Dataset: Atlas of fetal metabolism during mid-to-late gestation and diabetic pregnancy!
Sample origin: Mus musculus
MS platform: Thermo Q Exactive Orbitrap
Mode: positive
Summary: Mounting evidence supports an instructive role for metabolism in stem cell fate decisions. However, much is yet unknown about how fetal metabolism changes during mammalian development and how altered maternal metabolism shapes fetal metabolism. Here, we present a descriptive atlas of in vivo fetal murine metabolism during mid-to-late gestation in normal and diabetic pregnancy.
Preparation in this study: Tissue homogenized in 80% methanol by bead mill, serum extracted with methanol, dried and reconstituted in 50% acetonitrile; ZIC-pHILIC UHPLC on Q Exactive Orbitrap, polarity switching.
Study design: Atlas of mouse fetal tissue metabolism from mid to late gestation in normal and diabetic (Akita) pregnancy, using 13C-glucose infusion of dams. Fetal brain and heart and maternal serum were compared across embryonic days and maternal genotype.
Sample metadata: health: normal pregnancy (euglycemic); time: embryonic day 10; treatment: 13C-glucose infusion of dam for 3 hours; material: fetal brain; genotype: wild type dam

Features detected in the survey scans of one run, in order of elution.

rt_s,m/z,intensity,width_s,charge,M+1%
262,384.0662,3.0e4,45,-,-
262,159.0273,2.7e4,32,-,-
262,274.1750,2.2e4,45,-,-
265,132.0827,2.8e5,26,-,-
265,132.1178,2.8e5,16,-,-
265,132.1068,2.7e5,19,-,-
265,193.0942,2.0e5,73,-,-
265,132.1057,1.7e5,19,-,-
265,217.0675,1.3e5,32,-,-
265,132.0950,1.2e5,48,-,-
265,132.0910,7.7e4,32,-,-
265,132.0935,6.5e4,38,-,-
265,173.1279,6.2e4,47,-,-
265,148.0962,6.1e4,32,-,-
265,212.1111,4.1e4,101,-,-
265,176.0653,4.0e4,26,-,-
265,253.1282,3.9e4,32,-,-
265,350.1427,3.1e4,26,-,-
265,372.1476,2.6e4,19,-,-
265,135.0663,2.5e4,95,-,-
265,258.0937,1.7e4,16,-,-
269,130.0496,2.9e5,51,1,10
269,192.0649,2.4e5,26,1,13
269,222.1068,1.3e5,35,-,-
269,136.0753,8.3e4,26,-,-
269,197.1126,6.6e4,16,-,-
269,174.0544,3.3e4,26,-,-
269,256.0958,3.0e4,26,-,-
269,413.1395,2.6e4,32,-,-
269,470.2380,2.2e4,13,-,-
269,417.1746,2.1e4,16,-,-
269,253.0549,1.9e4,19,-,-
269,251.0535,1.7e4,52,-,-
272,200.1752,2.7e5,19,-,-
272,204.1993,1.7e5,16,-,-
272,420.1780,1.3e5,26,1,24
272,76.0761,1.1e5,29,-,-
272,342.3099,1.0e5,25,-,-
272,198.0867,9.8e4,29,-,-
272,268.1393,9.3e4,29,-,-
272,190.0817,7.6e4,28,-,-
272,413.3719,7.0e4,32,-,-
272,132.0888,5.8e4,12,-,-
272,120.1017,5.6e4,13,-,-
272,353.2005,4.0e4,22,-,-
272,247.0470,4.0e4,29,-,-
272,444.2682,3.5e4,32,-,-
272,257.0522,3.3e4,26,-,-
272,452.1655,2.9e4,26,-,-
272,210.0870,2.8e4,26,-,-
272,277.1745,2.4e4,12,-,-
272,427.1803,2.4e4,16,-,-
272,133.0791,2.3e4,83,-,-
272,439.1836,2.2e4,16,-,-
272,115.0865,2.1e4,13,-,-
272,618.3889,2.0e4,22,-,-
272,141.1129,2.0e4,48,-,-
272,371.1908,2.0e4,26,-,-
272,186.1231,2.0e4,32,-,-
275,241.0785,2.6e5,32,1,20
275,204.1324,2.6e5,38,-,-
275,132.0862,2.2e5,12,-,-
275,204.0929,1.9e5,12,-,-
275,126.0773,1.7e5,25,-,-
275,204.0872,1.4e5,16,1,17
275,204.0833,1.1e5,12,-,-
275,205.1193,1.1e5,25,-,-
275,514.3102,7.2e4,32,-,-
275,132.1239,7.0e4,28,-,-
275,204.1380,7.0e4,35,-,-
275,145.0490,6.1e4,41,-,-
275,244.0885,6.0e4,32,-,-
275,204.1037,5.2e4,16,-,-
275,113.9636,4.9e4,22,-,-
275,322.1594,4.3e4,22,-,-
275,206.1390,4.0e4,19,-,-
278,370.2320,2.6e5,32,1,20
278,132.0605,2.5e5,16,1,8
278,204.0432,1.7e5,16,-,-
278,133.0988,1.6e5,41,-,-
278,350.1906,1.4e5,29,1,30
278,102.0663,8.1e4,25,-,-
278,204.1067,5.4e4,38,-,-
278,122.0688,4.3e4,25,-,-
278,100.1118,3.8e4,54,-,-
278,255.0941,2.4e4,25,-,-
281,747.2687,1.7e5,47,1,48
281,187.1071,1.3e5,32,-,-
281,118.0499,1.1e5,45,-,-
281,85.0280,1.1e5,22,-,-
281,233.1123,1.1e5,32,-,-
281,205.1203,1.0e5,28,-,-
281,117.1388,6.4e4,22,-,-
281,319.0531,3.9e4,22,-,-
281,206.1372,3.6e4,22,-,-
281,184.0600,3.3e4,63,-,-
281,210.0785,2.6e4,32,-,-
281,325.1775,2.6e4,22,-,-
281,366.2103,2.3e4,16,-,-
284,204.0900,2.7e5,28,1,9
284,186.1119,1.8e5,31,-,-
284,204.1573,1.7e5,16,-,-
284,127.1228,1.3e5,19,-,-
284,445.1632,1.1e5,64,-,-
284,204.1624,1.1e5,28,-,-
284,150.0501,1.1e5,22,-,-
284,204.1095,1.0e5,41,-,-
284,320.1802,8.6e4,25,-,-
284,209.0680,7.6e4,67,-,-
284,217.1174,7.1e4,41,-,-
284,441.1420,3.0e4,35,-,-
284,515.3130,2.0e4,22,-,-
288,676.2066,2.9e5,44,1,47
288,118.0969,2.4e5,22,-,-
288,132.1080,2.0e5,32,-,-
288,117.9836,1.2e5,16,-,-
288,211.0682,1.2e5,28,-,-
288,204.1509,1.0e5,22,-,-
288,392.1466,7.6e4,34,-,-
288,186.1596,7.6e4,22,-,-
288,321.2008,7.2e4,22,-,-
288,150.0817,6.1e4,25,-,-
288,132.1111,5.1e4,34,-,-
288,208.1330,5.0e4,35,-,-
288,204.1472,4.9e4,32,-,-
288,127.0610,4.9e4,25,-,-
288,368.1469,4.6e4,13,-,-
288,259.1026,4.0e4,28,-,-
288,491.2516,3.3e4,31,-,-
288,106.0863,3.0e4,117,-,-
288,81.0451,2.6e4,95,-,-
288,202.1180,2.5e4,31,-,-
288,292.1492,2.1e4,25,-,-
288,194.0974,1.9e4,51,-,-
291,151.0574,1.9e5,22,-,-
291,150.0526,1.6e5,22,-,-
291,118.0757,1.6e5,13,-,-
291,150.0379,1.6e5,28,-,-
291,150.0080,7.5e4,16,-,-
291,150.0714,4.6e4,25,-,-
291,150.0410,2.8e4,19,-,-
291,674.2104,2.4e4,28,-,-
291,74.0969,2.3e4,104,-,-
294,102.0551,6.3e4,37,-,-
294,194.0217,5.9e4,19,-,-
294,288.1905,5.8e4,25,-,-
294,388.1883,5.7e4,31,-,-
294,269.0870,5.1e4,31,-,-
294,323.1371,4.8e4,25,-,-
294,192.0236,4.3e4,16,-,-
294,733.2514,4.2e4,19,-,-
294,338.1363,3.7e4,19,-,-
294,414.1282,3.7e4,19,-,-
294,336.1754,3.1e4,25,-,-
294,365.2053,2.8e4,37,-,-
294,227.1130,2.6e4,25,-,-
294,124.0967,2.5e4,82,-,-
294,446.1659,2.0e4,41,-,-
297,118.1036,2.5e5,34,-,-
297,118.0931,2.2e5,28,-,-
297,150.0642,1.4e5,25,-,-
297,118.1054,1.3e5,19,-,-
297,765.2252,1.3e5,25,1,50
297,132.1081,1.3e5,44,-,-
297,176.1389,1.0e5,28,-,-
297,151.0551,6.7e4,31,-,-
297,248.1690,5.2e4,186,-,-
297,291.0690,4.2e4,15,-,-
297,159.0760,3.4e4,31,-,-
297,339.6196,2.8e4,25,-,-
297,172.0598,2.7e4,34,-,-
297,252.0474,2.3e4,57,-,-
300,118.0948,2.2e5,31,-,-
300,243.0522,1.4e5,15,-,-
300,150.0364,1.4e5,25,-,-
300,150.0767,1.3e5,28,-,-
300,176.1276,1.1e5,28,-,-
300,150.0099,9.5e4,25,-,-
300,154.0716,8.7e4,34,-,-
300,136.0422,8.3e4,25,-,-
300,227.0630,6.7e4,25,-,-
300,155.0446,5.1e4,47,-,-
300,257.0733,5.1e4,22,-,-
300,201.1954,4.6e4,19,-,-
300,248.1053,4.4e4,28,-,-
300,248.1894,3.6e4,28,-,-
300,380.1901,3.4e4,53,-,-
300,140.0338,2.9e4,34,-,-
300,405.1965,2.8e4,25,-,-
303,118.0768,2.3e5,18,-,-
303,409.1854,2.1e5,19,1,23
303,114.0549,1.6e5,28,-,-
303,119.0160,9.1e4,25,-,-
303,382.1989,7.9e4,130,-,-
303,159.0912,5.3e4,28,-,-
303,375.2011,5.2e4,15,-,-
303,363.1404,4.5e4,28,-,-
303,170.0595,3.8e4,25,-,-
303,820.2627,3.6e4,19,-,-
303,150.0452,3.6e4,25,-,-
